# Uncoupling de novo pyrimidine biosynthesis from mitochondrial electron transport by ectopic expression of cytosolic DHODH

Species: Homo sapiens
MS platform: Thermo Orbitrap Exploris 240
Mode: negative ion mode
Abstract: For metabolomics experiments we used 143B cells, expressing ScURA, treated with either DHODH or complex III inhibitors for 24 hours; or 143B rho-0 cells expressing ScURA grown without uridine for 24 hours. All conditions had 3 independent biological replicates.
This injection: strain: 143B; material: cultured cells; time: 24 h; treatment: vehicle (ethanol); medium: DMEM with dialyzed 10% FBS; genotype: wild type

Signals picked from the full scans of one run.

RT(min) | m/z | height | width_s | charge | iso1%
0.75 | 355.097 | 1.3e5 | 5 | - | -
0.77 | 205.160 | 2.1e5 | 23 | - | -
0.83 | 131.071 | 2.2e5 | 8 | - | -
0.83 | 251.032 | 1.6e5 | 7 | - | -
0.84 | 61.007 | 1.6e5 | 7 | - | -
0.84 | 140.978 | 1.3e5 | 5 | - | -
0.86 | 60.986 | 6.7e5 | 16 | - | -
0.88 | 61.005 | 2.0e5 | 25 | - | -
0.89 | 167.058 | 2.4e5 | 19 | - | -
0.89 | 273.076 | 2.0e5 | 8 | - | -
0.89 | 72.009 | 1.4e5 | 7 | - | -
0.97 | 169.098 | 2.5e5 | 42 | - | -
0.99 | 206.047 | 4.1e5 | 41 | - | -
0.99 | 235.121 | 2.4e5 | 29 | - | -
0.99 | 199.134 | 1.5e5 | 25 | - | -
1.05 | 60.986 | 5.7e5 | 11 | - | -
1.07 | 237.134 | 1.6e5 | 15 | - | -
1.08 | 885.549 | 1.1e6 | 6 | 1 | 60
1.08 | 883.534 | 4.1e5 | 6 | 1 | 80
1.08 | 836.543 | 3.4e5 | 7 | - | -
1.08 | 773.533 | 2.3e5 | 8 | - | -
1.10 | 861.549 | 4.7e5 | 6 | - | -
1.10 | 834.529 | 3.6e5 | 9 | - | -
1.10 | 835.533 | 3.5e5 | 6 | - | -
1.10 | 786.528 | 3.1e5 | 9 | 1 | 47
1.10 | 810.528 | 2.4e5 | 10 | - | -
1.10 | 68.996 | 2.1e5 | 24 | - | -
1.11 | 766.540 | 8.8e5 | 12 | 1 | 42
1.11 | 722.513 | 8.5e5 | 13 | - | -
1.11 | 788.545 | 8.2e5 | 11 | 1 | 35
1.11 | 748.528 | 5.1e5 | 10 | 1 | 53
1.11 | 707.523 | 3.9e5 | 7 | 1 | 73
1.11 | 746.513 | 3.9e5 | 8 | 1 | 66
1.11 | 793.542 | 3.8e5 | 13 | - | -
1.11 | 387.156 | 3.3e5 | 8 | - | -
1.11 | 485.068 | 2.7e5 | 9 | - | -
1.11 | 760.513 | 2.5e5 | 10 | - | -
1.11 | 842.555 | 2.3e5 | 11 | - | -
1.13 | 143.071 | 2.8e5 | 17 | - | -
1.13 | 716.523 | 2.3e5 | 12 | - | -
